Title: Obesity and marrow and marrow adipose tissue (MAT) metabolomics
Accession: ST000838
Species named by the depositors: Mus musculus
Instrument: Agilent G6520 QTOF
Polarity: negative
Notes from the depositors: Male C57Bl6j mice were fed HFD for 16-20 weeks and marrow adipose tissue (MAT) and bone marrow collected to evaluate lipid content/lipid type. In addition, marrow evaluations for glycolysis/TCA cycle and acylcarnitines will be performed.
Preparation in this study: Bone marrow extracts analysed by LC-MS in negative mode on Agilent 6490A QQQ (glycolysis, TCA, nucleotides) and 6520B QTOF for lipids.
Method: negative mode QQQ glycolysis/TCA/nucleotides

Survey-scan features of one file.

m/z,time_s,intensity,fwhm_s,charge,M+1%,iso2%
584.365,142,1.9e4,5,1,34,-
720.501,142,1.9e4,4,1,53,-
509.334,142,1.7e4,5,1,35,-
782.539,142,1.6e4,5,1,52,-
552.331,142,1.4e4,4,1,27,-
495.320,142,1.3e4,5,-,-,-
780.534,142,1.3e4,5,1,49,-
806.541,142,1.2e4,4,1,50,-
504.309,142,1.1e4,9,-,-,-
760.533,142,8.7e3,3,-,-,-
754.539,142,8.6e3,4,1,49,77
712.515,142,8.0e3,4,-,-,-
770.552,142,7.9e3,5,-,-,-
568.365,142,7.4e3,6,1,33,-
542.322,142,7.4e3,7,-,-,-
508.342,142,7.3e3,10,-,-,-
526.315,142,7.2e3,4,1,31,-
409.237,143,4.7e4,6,1,22,5
435.253,143,2.1e4,6,1,25,-
433.238,143,1.7e4,6,1,25,-
541.310,143,1.5e4,5,-,-,-
437.268,143,1.3e4,7,1,24,6
808.554,143,1.3e4,6,1,57,33
494.328,143,1.2e4,7,-,-,-
784.554,143,9.0e3,5,1,49,-
540.340,143,8.4e3,8,-,-,-
616.473,143,7.1e3,6,1,41,20
566.352,144,1.5e4,6,1,32,-
398.938,145,7.3e3,5,-,-,-
489.279,146,9.4e3,8,-,-,-
473.284,148,1.2e4,5,1,35,-
465.307,149,1.6e5,6,1,32,11
421.228,149,1.2e5,5,1,22,8
493.338,149,8.9e3,8,-,-,-
464.316,150,3.5e4,6,-,-,-
462.301,150,2.2e4,8,1,28,-
368.976,150,1.1e4,6,-,-,-
528.309,150,7.0e3,6,1,38,-
480.311,151,1.6e5,8,1,25,5
293.180,151,2.4e4,6,1,17,7
